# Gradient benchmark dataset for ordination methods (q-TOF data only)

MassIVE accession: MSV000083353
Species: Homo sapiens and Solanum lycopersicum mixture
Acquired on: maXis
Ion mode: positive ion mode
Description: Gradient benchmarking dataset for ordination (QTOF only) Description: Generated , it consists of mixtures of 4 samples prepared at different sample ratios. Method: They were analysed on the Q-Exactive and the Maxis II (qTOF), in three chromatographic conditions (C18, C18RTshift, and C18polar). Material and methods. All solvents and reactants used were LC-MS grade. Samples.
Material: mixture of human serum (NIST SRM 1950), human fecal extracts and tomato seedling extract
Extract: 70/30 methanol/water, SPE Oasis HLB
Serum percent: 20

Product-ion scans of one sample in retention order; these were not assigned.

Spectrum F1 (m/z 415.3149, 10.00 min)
#|m/z (Th)|Abund
1|95.086|89
2|108.043|173
3|110.062|82
4|135.116|77
5|136.038|1000
6|152.033|337
7|154.049|237
8|157.100|194
9|180.026|83
10|204.067|85
11|218.081|117
12|232.094|117
13|236.092|132
14|253.193|297
15|271.205|190
16|274.143|92
17|278.137|130
18|400.294|127

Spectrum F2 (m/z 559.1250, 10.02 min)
#|m/z (Th)|Abund
1|195.106|21
2|223.063|72
3|225.059|52
4|226.043|38
5|227.029|24
6|227.050|31
7|282.058|22
8|285.009|33
9|286.006|24
10|287.010|44
11|288.012|20
12|299.047|33
13|300.065|24
14|301.058|54
15|305.016|19
16|357.067|66
17|358.070|33
18|559.130|1000

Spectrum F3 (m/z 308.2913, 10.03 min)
#|m/z (Th)|Abund
1|95.084|170
2|98.059|123
3|109.064|86
4|109.102|116
5|110.056|44
6|112.074|64
7|112.111|61
8|153.002|46
9|154.126|48
10|161.060|48
11|182.165|46
12|184.206|105
13|240.274|66
14|252.230|227
15|253.234|97
16|276.878|45
17|306.242|49
18|308.292|1000

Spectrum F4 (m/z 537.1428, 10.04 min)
#|m/z (Th)|Abund
1|207.032|167
2|223.063|717
3|225.042|893
4|226.043|132
5|266.999|181
6|281.054|179
7|283.029|125
8|285.010|1000
9|286.008|234
10|287.011|147
11|299.060|880
12|300.063|263
13|303.018|244
14|355.070|952
15|356.068|300
16|371.099|134
17|373.084|174
18|535.270|384

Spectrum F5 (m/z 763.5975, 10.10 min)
#|m/z (Th)|Abund
1|236.161|38
2|250.178|108
3|266.175|31
4|309.255|38
5|355.264|86
6|357.278|82
7|373.278|44
8|379.281|1000
9|380.285|224
10|391.286|35
11|407.314|374
12|408.316|83

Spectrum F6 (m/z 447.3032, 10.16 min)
#|m/z (Th)|Abund
1|95.082|100
2|109.102|60
3|121.103|65
4|122.102|54
5|136.039|35
6|137.093|45
7|149.095|1000
8|149.133|41
9|150.096|82
10|161.124|31
11|165.091|232
12|166.094|34
13|181.080|44
14|197.073|38
15|229.159|32
16|387.288|127
17|388.296|37
18|430.336|33

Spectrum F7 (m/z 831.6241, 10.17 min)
#|m/z (Th)|Abund
1|184.075|47
2|387.287|55
3|407.310|190
4|408.311|49
5|447.307|1000
6|448.312|299
7|449.319|55
8|828.505|130
9|829.496|90

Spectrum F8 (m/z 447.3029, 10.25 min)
#|m/z (Th)|Abund
1|107.088|8
2|109.097|9
3|137.055|19
4|149.095|21
5|150.101|10
6|165.092|40
7|166.093|19
8|167.073|7
9|187.110|10
10|189.092|9
11|189.126|8
12|191.105|12
13|203.104|15
14|205.118|24
15|219.135|8
16|387.285|108
17|388.290|24
18|447.307|1000

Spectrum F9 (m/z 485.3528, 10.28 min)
#|m/z (Th)|Abund
1|85.028|25
2|109.101|26
3|123.042|30
4|143.997|39
5|165.126|24
6|187.940|25
7|203.074|30
8|203.176|36
9|209.073|41
10|249.148|26
11|263.158|31
12|319.253|27
13|357.227|26
14|453.345|29
15|467.352|47
16|482.373|82
17|483.343|512
18|485.358|1000

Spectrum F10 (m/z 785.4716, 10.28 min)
#|m/z (Th)|Abund
1|123.037|33
2|184.074|184
3|401.300|160
4|403.281|81
5|405.298|1000
6|406.301|144
7|491.267|115
8|492.263|37
9|783.482|43
10|783.530|31
11|785.481|462

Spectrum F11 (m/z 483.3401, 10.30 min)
#|m/z (Th)|Abund
1|133.092|23
2|141.968|27
3|151.118|24
4|169.071|21
5|211.056|21
6|227.107|27
7|239.098|21
8|242.911|29
9|270.250|22
10|274.929|25
11|283.267|35
12|293.143|23
13|296.089|20
14|481.270|30
15|481.362|266
16|483.342|1000

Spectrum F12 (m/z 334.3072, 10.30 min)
#|m/z (Th)|Abund
1|82.002|60
2|94.074|68
3|95.083|148
4|107.084|66
5|109.105|65
6|110.066|60
7|135.072|51
8|151.110|149
9|154.121|143
10|158.097|58
11|180.141|72
12|189.976|55
13|191.101|55
14|218.871|70
15|236.881|51
16|238.220|75
17|334.312|1000

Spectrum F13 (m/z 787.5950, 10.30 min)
#|m/z (Th)|Abund
1|184.074|117
2|405.297|1000
3|406.302|285
4|407.309|60
5|491.262|30
6|785.482|119

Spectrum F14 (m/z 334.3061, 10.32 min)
#|m/z (Th)|Abund
1|81.065|39
2|93.069|51
3|98.059|119
4|107.085|79
5|109.098|68
6|121.099|64
7|135.113|86
8|145.098|41
9|149.098|38
10|151.108|73
11|154.120|76
12|166.124|32
13|167.128|35
14|168.137|33
15|182.157|44
16|278.245|35
17|306.319|39
18|334.309|1000

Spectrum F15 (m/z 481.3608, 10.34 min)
#|m/z (Th)|Abund
1|86.027|30
2|96.081|30
3|140.986|27
4|151.144|30
5|155.985|27
6|191.034|26
7|193.102|23
8|237.106|33
9|294.999|24
10|298.954|26
11|308.958|28
12|310.140|24
13|335.162|25
14|391.010|28
15|479.346|27
16|481.365|1000

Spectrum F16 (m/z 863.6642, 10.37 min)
#|m/z (Th)|Abund
1|405.297|127
2|481.364|1000
3|482.369|267
4|483.368|56

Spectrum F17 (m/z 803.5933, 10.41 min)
#|m/z (Th)|Abund
1|184.074|85
2|361.268|53
3|405.296|729
4|406.301|189
5|407.298|36
6|419.277|39
7|421.291|1000
8|422.298|279
9|423.297|54

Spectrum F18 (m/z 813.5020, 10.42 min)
#|m/z (Th)|Abund
1|184.073|156
2|209.086|29
3|333.243|21
4|335.284|19
5|368.088|18
6|395.979|17
7|405.309|31
8|406.308|51
9|428.203|20
10|429.159|21
11|433.216|20
12|433.317|17
13|499.325|19
14|519.289|155
15|535.223|23
16|535.284|82
17|536.286|24
18|813.510|1000

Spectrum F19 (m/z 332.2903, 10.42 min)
#|m/z (Th)|Abund
1|95.032|40
2|95.084|130
3|98.061|115
4|105.063|59
5|107.049|54
6|121.099|43
7|123.120|44
8|124.076|48
9|129.076|41
10|151.105|41
11|171.079|51
12|180.139|74
13|203.104|75
14|240.266|68
15|286.180|41
16|330.327|66
17|332.294|1000

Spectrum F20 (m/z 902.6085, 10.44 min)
#|m/z (Th)|Abund
1|175.144|46
2|201.164|46
3|215.177|53
4|229.159|41
5|236.087|64
6|321.252|68
7|339.271|179
8|340.272|37
9|357.282|128
10|405.295|41
11|492.257|78
12|492.308|1000
13|493.313|285
14|543.193|53
15|848.581|39
16|864.578|39
17|884.586|66
18|900.552|37

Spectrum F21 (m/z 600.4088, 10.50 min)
#|m/z (Th)|Abund
1|145.100|103
2|147.079|107
3|151.074|86
4|157.101|107
5|159.117|84
6|163.111|104
7|165.090|611
8|181.123|140
9|203.142|280
10|221.153|1000
11|222.157|144
12|247.169|165
13|287.199|149
14|299.200|101
15|325.216|113
16|340.240|203
17|352.237|92
18|440.291|137

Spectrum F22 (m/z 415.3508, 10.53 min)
#|m/z (Th)|Abund
1|123.079|56
2|147.119|37
3|151.074|1000
4|152.077|53
5|153.082|37
6|161.131|87
7|163.107|39
8|165.090|53
9|177.091|98
10|191.105|337
11|205.122|115
12|255.210|132
13|273.223|186

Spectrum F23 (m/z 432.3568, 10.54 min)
#|m/z (Th)|Abund
1|122.074|39
2|137.057|38
3|150.067|166
4|151.074|1000
5|152.080|141
6|164.078|54
7|177.090|31
8|189.091|38
9|191.105|359
10|192.110|63
11|203.105|38
12|414.347|599
13|415.312|31
14|415.354|167

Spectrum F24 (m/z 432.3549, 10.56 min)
#|m/z (Th)|Abund
1|150.067|217
2|151.074|1000
3|152.080|137
4|164.080|44
5|175.074|34
6|177.089|38
7|189.090|43
8|191.106|287
9|192.109|37
10|414.349|548
11|415.352|127

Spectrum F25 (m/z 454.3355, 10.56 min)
#|m/z (Th)|Abund
1|172.046|273
2|173.053|33
3|177.088|30
4|200.201|43
5|213.079|45
6|267.122|42
7|305.280|197
8|355.254|39
9|371.196|32
10|454.340|1000

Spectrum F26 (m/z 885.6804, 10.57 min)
#|m/z (Th)|Abund
1|454.340|1000
2|455.345|310
3|456.346|50
4|885.690|88

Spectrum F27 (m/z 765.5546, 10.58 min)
#|m/z (Th)|Abund
1|201.164|33
2|215.180|38
3|221.152|40
4|245.155|71
5|261.185|39
6|309.257|193
7|310.263|45
8|337.253|157
9|338.254|46
10|339.265|77
11|355.263|678
12|356.265|203
13|357.278|1000
14|358.279|151
15|373.273|181
16|374.277|48
17|729.542|154
18|730.547|109

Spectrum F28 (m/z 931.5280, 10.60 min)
#|m/z (Th)|Abund
1|95.085|9
2|151.074|8
3|187.039|10
4|307.222|16
5|347.098|15
6|405.131|11
7|454.327|9
8|469.319|9
9|483.332|8
10|653.308|102
11|654.322|39
12|681.344|40
13|682.346|16
14|683.350|8
15|769.487|18
16|771.490|8
17|811.531|11
18|931.539|1000

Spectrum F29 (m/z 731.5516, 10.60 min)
#|m/z (Th)|Abund
1|105.071|96
2|107.087|103
3|121.101|140
4|149.128|83
5|161.128|87
6|184.072|748
7|185.071|103
8|201.092|65
9|201.164|132
10|221.146|79
11|249.189|102
12|263.201|91
13|275.200|68
14|289.153|86
15|317.150|83
16|357.278|1000
17|358.285|349
18|619.471|71

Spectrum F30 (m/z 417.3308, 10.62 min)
#|m/z (Th)|Abund
1|95.084|34
2|123.079|33
3|147.116|51
4|151.075|1000
5|152.077|161
6|159.115|37
7|161.131|165
8|176.083|40
9|177.091|67
10|191.106|226
11|192.111|31
12|205.124|53
13|255.210|233
14|273.221|210
15|274.224|71

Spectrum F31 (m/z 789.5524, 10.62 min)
#|m/z (Th)|Abund
1|131.083|36
2|184.075|172
3|259.079|29
4|293.209|28
5|339.251|28
6|395.245|74
7|397.270|32
8|405.299|50
9|406.316|31
10|407.313|163
11|408.314|77
12|415.276|56
13|416.297|38
14|771.551|33
15|786.487|46
16|787.427|42
17|787.548|855
18|789.557|1000

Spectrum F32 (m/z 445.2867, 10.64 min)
#|m/z (Th)|Abund
1|93.071|51
2|96.088|47
3|109.101|109
4|117.067|49
5|123.112|44
6|137.091|58
7|149.098|64
8|149.135|63
9|163.107|62
10|165.090|599
11|191.110|62
12|203.150|44
13|253.098|50
14|303.267|59
15|304.269|48
16|385.271|196
17|443.352|48
18|445.289|1000

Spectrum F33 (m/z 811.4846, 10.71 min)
#|m/z (Th)|Abund
1|161.129|180
2|184.072|1000
3|185.071|193
4|191.108|116
5|213.163|132
6|337.263|118
7|357.281|367
8|381.319|293
9|383.319|124
10|399.322|324
11|519.200|111
12|519.287|341
13|520.294|112
14|533.266|329
15|773.605|265
16|774.611|215
17|795.574|110
18|808.446|127

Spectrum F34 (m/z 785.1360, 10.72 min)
#|m/z (Th)|Abund
1|86.096|52
2|148.055|49
3|184.072|1000
4|185.081|125
5|201.162|57
6|275.201|81
7|295.155|53
8|335.248|126
9|358.286|54
10|366.147|53
11|506.485|63
12|524.505|632
13|525.511|358
14|526.406|51
15|609.447|95
16|768.118|50
17|783.462|59
18|785.142|356

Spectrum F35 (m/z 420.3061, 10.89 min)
#|m/z (Th)|Abund
1|95.085|33
2|108.043|145
3|109.101|35
4|110.059|83
5|136.038|1000
6|137.041|96
7|138.051|38
8|154.050|113
9|164.032|34
10|206.081|45
11|376.319|52
12|402.298|105
13|420.310|479

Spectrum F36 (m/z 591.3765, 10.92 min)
#|m/z (Th)|Abund
1|142.940|167
2|204.048|190
3|206.064|1000
4|207.069|82
5|208.072|49
6|229.014|54
7|237.110|70
8|250.050|96
9|307.034|52
10|307.074|253
11|308.073|165
12|309.070|80
13|470.344|900
14|471.346|255
15|573.369|52
16|574.372|75
17|589.443|90
18|591.385|109

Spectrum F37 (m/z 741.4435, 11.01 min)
#|m/z (Th)|Abund
1|125.101|188
2|137.054|224
3|149.130|196
4|151.112|184
5|184.075|500
6|185.070|171
7|193.084|173
8|197.082|188
9|277.176|161
10|339.186|192
11|424.316|173
12|469.283|239
13|491.264|1000
14|492.259|653
15|493.261|173
16|571.479|178
17|629.439|300
18|630.437|298

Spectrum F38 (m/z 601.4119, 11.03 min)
#|m/z (Th)|Abund
1|105.069|130
2|107.086|174
3|157.104|135
4|159.117|153
5|163.112|152
6|165.090|651
7|171.115|131
8|181.122|160
9|203.144|376
10|211.149|135
11|221.152|1000
12|222.161|155
13|247.168|171
14|287.197|174
15|325.216|146
16|340.243|249
17|352.237|163
18|427.281|140

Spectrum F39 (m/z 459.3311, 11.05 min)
#|m/z (Th)|Abund
1|121.063|50
2|123.079|72
3|125.102|56
4|130.067|49
5|144.080|110
6|145.971|51
7|147.076|50
8|157.012|71
9|197.080|70
10|203.179|98
11|223.087|63
12|224.094|1000
13|225.099|342
14|237.102|208
15|291.079|81
16|423.350|48
17|431.328|76
18|459.333|513

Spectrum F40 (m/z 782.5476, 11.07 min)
#|m/z (Th)|Abund
1|126.022|57
2|135.118|68
3|184.072|1000
4|201.162|57
5|208.066|48
6|257.193|47
7|312.278|74
8|321.257|74
9|328.155|52
10|339.266|135
11|340.270|56
12|354.176|64
13|370.312|92
14|464.283|785
15|465.286|216
16|466.283|59
17|524.500|79
18|780.572|58

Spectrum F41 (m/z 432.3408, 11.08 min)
#|m/z (Th)|Abund
1|103.052|86
2|120.080|1000
3|121.076|84
4|149.063|79
5|151.074|168
6|166.090|111
7|185.097|54
8|191.111|63

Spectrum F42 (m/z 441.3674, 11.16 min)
#|m/z (Th)|Abund
1|95.084|57
2|109.098|43
3|119.080|55
4|133.101|34
5|149.094|110
6|173.132|35
7|175.149|43
8|177.127|34
9|177.164|53
10|187.146|38
11|189.162|78
12|191.180|88
13|215.179|63
14|233.190|86
15|235.168|74
16|287.236|124
17|288.238|38
18|441.372|1000

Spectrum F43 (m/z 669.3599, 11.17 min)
#|m/z (Th)|Abund
1|231.113|35
2|286.028|200
3|287.029|41
4|288.020|53
5|306.278|1000
6|307.249|31
7|307.284|201
8|308.281|39
9|318.051|124
10|320.051|46
11|346.085|54
12|364.090|81
13|366.091|48
14|391.257|33
15|496.480|43
16|622.031|50
17|669.359|175

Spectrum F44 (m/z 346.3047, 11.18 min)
#|m/z (Th)|Abund
1|95.083|629
2|112.074|1000
3|166.122|882
4|180.138|662
5|187.076|678
6|188.110|414
7|218.126|430
8|318.303|463

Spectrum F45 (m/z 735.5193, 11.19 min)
#|m/z (Th)|Abund
1|151.072|132
2|165.095|76
3|166.085|65
4|184.074|88
5|360.294|79
6|413.342|82
7|414.308|82
8|592.438|1000
9|593.437|395
10|594.441|108
11|610.445|788
12|611.452|320
13|612.448|103
14|717.518|648
15|718.532|319
16|719.530|137
17|733.483|96
18|735.524|495

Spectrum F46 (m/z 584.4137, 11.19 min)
#|m/z (Th)|Abund
1|107.083|94
2|109.099|145
3|119.085|83
4|145.099|200
5|157.098|116
6|159.117|123
7|173.131|131
8|183.117|95
9|185.133|120
10|203.145|88
11|209.135|102
12|221.151|158
13|286.131|89
14|299.139|1000
15|300.143|135
16|301.155|149
17|504.363|76
18|558.013|224

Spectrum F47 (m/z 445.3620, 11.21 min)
#|m/z (Th)|Abund
1|137.095|48
2|149.094|82
3|163.110|44
4|164.082|262
5|165.090|1000
6|166.095|92
7|175.111|49
8|177.091|115
9|189.090|40
10|189.127|31
11|191.106|83
12|203.107|88
13|205.121|168
14|231.140|33
15|428.364|324
16|429.366|77

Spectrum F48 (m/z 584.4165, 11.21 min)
#|m/z (Th)|Abund
1|121.102|77
2|133.098|58
3|145.099|88
4|157.100|72
5|159.117|81
6|165.090|63
7|171.118|60
8|173.134|51
9|185.130|56
10|197.134|58
11|203.144|67
12|209.130|50
13|221.153|127
14|299.138|1000
15|300.141|186
16|352.241|52
17|491.353|61
18|558.019|107

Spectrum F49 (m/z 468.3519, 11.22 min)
#|m/z (Th)|Abund
1|165.085|41
2|184.168|34
3|186.064|243
4|187.074|36
5|187.150|29
6|223.056|27
7|305.279|168
8|306.280|49
9|468.356|1000

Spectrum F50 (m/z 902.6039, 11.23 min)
#|m/z (Th)|Abund
1|321.260|30
2|339.268|129
3|340.273|38
4|357.280|85
5|358.281|33
6|492.311|1000
7|493.315|306
8|494.314|43
9|510.318|32
10|848.582|40

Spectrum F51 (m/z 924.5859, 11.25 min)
#|m/z (Th)|Abund
1|97.031|120
2|146.982|128
3|415.203|120
4|468.359|260
5|492.316|131
6|532.303|453
7|533.300|173
8|922.015|1000
9|923.008|388

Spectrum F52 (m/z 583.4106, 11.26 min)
#|m/z (Th)|Abund
1|109.100|111
2|145.103|138
3|157.101|128
4|165.088|144
5|171.115|225
6|183.114|201
7|185.131|115
8|187.150|131
9|189.127|111
10|197.130|118
11|213.129|107
12|221.155|202
13|299.139|1000
14|300.139|306
15|352.234|120
16|365.242|114
17|491.349|163
18|558.016|382

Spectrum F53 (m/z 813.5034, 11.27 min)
#|m/z (Th)|Abund
1|180.103|171
2|181.085|50
3|181.107|58
4|184.073|1000
5|185.076|103
6|303.177|112
7|304.170|48
8|317.212|61
9|463.218|49
10|468.362|51
11|519.291|175
12|520.288|80
13|535.291|165
14|536.288|51
15|588.268|48
16|810.602|56
17|811.604|76
18|813.512|938

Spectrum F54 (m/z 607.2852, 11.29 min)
#|m/z (Th)|Abund
1|445.201|13
2|447.212|23
3|448.228|15
4|459.217|26
5|460.223|39
6|461.229|30
7|462.238|20
8|487.252|13
9|495.408|15
10|505.229|19
11|519.256|16
12|520.236|11
13|547.270|317
14|548.274|107
15|549.270|26
16|575.260|11
17|579.242|12
18|607.292|1000

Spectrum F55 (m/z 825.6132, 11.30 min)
#|m/z (Th)|Abund
1|184.067|31
2|301.215|34
3|305.973|31
4|339.266|31
5|357.280|137
6|358.282|35
7|379.309|50
8|397.310|1000
9|398.313|226
10|399.327|35
11|423.309|313
12|424.309|83
13|753.580|41
14|771.596|33

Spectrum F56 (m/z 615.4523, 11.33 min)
#|m/z (Th)|Abund
1|93.066|44
2|122.072|47
3|187.151|44
4|195.101|47
5|250.244|46
6|313.180|47
7|317.213|42
8|335.215|268
9|337.221|45
10|457.943|46
11|612.286|40
12|613.444|102
13|615.459|1000

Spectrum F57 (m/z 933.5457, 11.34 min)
#|m/z (Th)|Abund
1|179.148|51
2|223.098|55
3|253.143|48
4|277.220|63
5|313.273|50
6|314.278|40
7|555.422|55
8|589.481|197
9|590.473|42
10|607.302|46
11|629.219|48
12|629.265|42
13|630.287|44
14|655.334|133
15|681.345|135
16|933.558|1000

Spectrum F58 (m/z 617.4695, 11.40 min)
#|m/z (Th)|Abund
1|269.931|61
2|331.957|121
3|335.217|216
4|336.220|71
5|337.232|164
6|351.960|91
7|371.962|69
8|393.973|139
9|413.983|88
10|455.988|123
11|457.987|70
12|475.990|167
13|477.985|262
14|540.006|755
15|558.019|249
16|615.399|95
17|615.459|559
18|617.472|1000

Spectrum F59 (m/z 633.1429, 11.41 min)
#|m/z (Th)|Abund
1|167.062|26
2|223.062|61
3|224.064|41
4|225.048|42
5|226.041|44
6|285.012|27
7|286.012|35
8|287.007|26
9|300.056|33
10|301.056|46
11|355.075|80
12|356.068|71
13|357.069|91
14|358.070|61
15|361.030|27
16|519.401|25
17|631.485|32
18|633.152|1000

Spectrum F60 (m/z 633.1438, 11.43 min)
#|m/z (Th)|Abund
1|223.064|37
2|224.063|24
3|225.044|43
4|226.045|21
5|227.041|33
6|285.011|55
7|286.009|22
8|287.007|41
9|299.062|45
10|300.065|22
11|301.059|48
12|302.058|24
13|355.069|32
14|356.069|35
15|357.071|74
16|358.067|38
17|359.029|16
18|633.152|1000

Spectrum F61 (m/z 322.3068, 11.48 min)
#|m/z (Th)|Abund
1|84.078|28
2|86.096|61
3|110.070|29
4|112.080|119
5|121.097|36
6|138.090|38
7|322.310|1000

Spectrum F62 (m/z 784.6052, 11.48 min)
#|m/z (Th)|Abund
1|184.073|729
2|339.264|81
3|357.278|1000
4|358.283|249
5|375.285|54

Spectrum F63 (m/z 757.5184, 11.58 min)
#|m/z (Th)|Abund
1|105.070|79
2|107.085|103
3|121.102|67
4|133.101|71
5|135.114|57
6|147.112|46
7|149.132|73
8|159.114|75
9|175.147|73
10|184.073|1000
11|185.127|61
12|187.141|48
13|261.222|104
14|301.218|68
15|335.260|205
16|336.260|96
17|443.281|62
18|757.526|50

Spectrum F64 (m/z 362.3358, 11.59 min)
#|m/z (Th)|Abund
1|105.035|53
2|107.042|48
3|109.099|168
4|121.100|101
5|123.079|161
6|123.118|66
7|126.091|50
8|131.084|49
9|154.126|83
10|159.111|63
11|168.133|51
12|171.113|62
13|179.144|80
14|182.151|50
15|208.168|67
16|250.213|64
17|289.248|63
18|362.340|1000

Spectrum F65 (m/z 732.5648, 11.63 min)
#|m/z (Th)|Abund
1|158.081|146
2|175.146|154
3|184.074|920
4|201.165|211
5|203.175|135
6|215.181|163
7|231.176|130
8|247.163|149
9|262.253|214
10|275.204|132
11|298.272|158
12|321.252|151
13|339.267|360
14|357.278|1000
15|358.283|193
16|414.301|992
17|415.299|258
18|552.506|182

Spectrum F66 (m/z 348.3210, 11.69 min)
#|m/z (Th)|Abund
1|112.073|1000
2|138.091|306
3|140.108|309
4|166.124|291
5|187.070|516
6|236.193|367
7|315.166|378

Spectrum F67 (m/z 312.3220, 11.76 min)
#|m/z (Th)|Abund
1|88.072|40
2|98.103|28
3|102.089|135
4|111.080|32
5|116.102|27
6|119.089|32
7|121.098|32
8|149.130|34
9|180.142|26
10|218.871|49
11|312.326|1000

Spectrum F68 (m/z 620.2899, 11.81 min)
#|m/z (Th)|Abund
1|289.943|72
2|331.954|110
3|351.959|73
4|393.970|229
5|413.976|141
6|415.973|137
7|455.988|204
8|457.983|59
9|460.224|44
10|461.232|52
11|475.994|234
12|477.989|395
13|540.006|1000
14|541.010|99
15|558.017|324
16|561.286|540
17|562.287|215
18|593.277|72

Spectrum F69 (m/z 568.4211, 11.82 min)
#|m/z (Th)|Abund
1|105.068|326
2|119.085|439
3|121.100|294
4|133.100|456
5|143.083|444
6|145.100|1000
7|147.117|465
8|157.101|833
9|159.116|471
10|171.116|463
11|173.131|352
12|183.116|415
13|185.131|473
14|187.147|459
15|197.132|630
16|209.132|520
17|211.149|408
18|223.147|371

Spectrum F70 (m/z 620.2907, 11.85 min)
#|m/z (Th)|Abund
1|269.937|44
2|289.943|53
3|331.952|92
4|351.960|59
5|393.970|208
6|395.965|42
7|413.977|126
8|415.972|138
9|455.987|175
10|457.985|58
11|475.994|209
12|477.990|362
13|540.007|1000
14|541.011|87
15|558.017|314
16|561.286|389
17|562.289|146
18|593.276|57

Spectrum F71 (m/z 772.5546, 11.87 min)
#|m/z (Th)|Abund
1|123.040|78
2|137.054|79
3|142.085|127
4|161.093|69
5|182.119|67
6|184.073|324
7|195.000|123
8|255.212|247
9|313.274|280
10|362.302|1000
11|363.304|238
12|380.321|92
13|460.293|78
14|665.552|107
15|694.569|158
16|712.589|373
17|713.598|135
18|714.544|73

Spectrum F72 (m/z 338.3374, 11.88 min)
#|m/z (Th)|Abund
1|93.069|536
2|95.083|566
3|97.064|523
4|97.099|708
5|100.074|606
6|107.084|792
7|109.099|515
8|111.080|612
9|111.116|418
10|114.090|655
11|121.100|1000
12|125.096|462
13|128.106|380
14|135.116|897
15|149.131|713
16|163.147|461
17|296.332|383
18|303.305|500

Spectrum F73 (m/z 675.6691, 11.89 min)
#|m/z (Th)|Abund
1|97.099|50
2|111.116|69
3|114.091|61
4|128.103|46
5|135.115|113
6|149.132|97
7|163.147|62
8|177.165|56
9|184.071|241
10|212.202|57
11|226.217|45
12|282.277|64
13|303.302|207
14|321.315|383
15|322.319|80
16|338.340|1000
17|339.343|275
18|340.350|59

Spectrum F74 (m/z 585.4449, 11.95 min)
#|m/z (Th)|Abund
1|107.084|165
2|109.100|168
3|121.100|324
4|133.099|218
5|135.116|231
6|147.117|259
7|149.130|205
8|159.116|275
9|161.130|184
10|173.132|228
11|187.148|198
12|215.180|209
13|233.187|159
14|307.226|234
15|335.257|255
16|493.407|164
17|567.442|239
18|585.451|1000
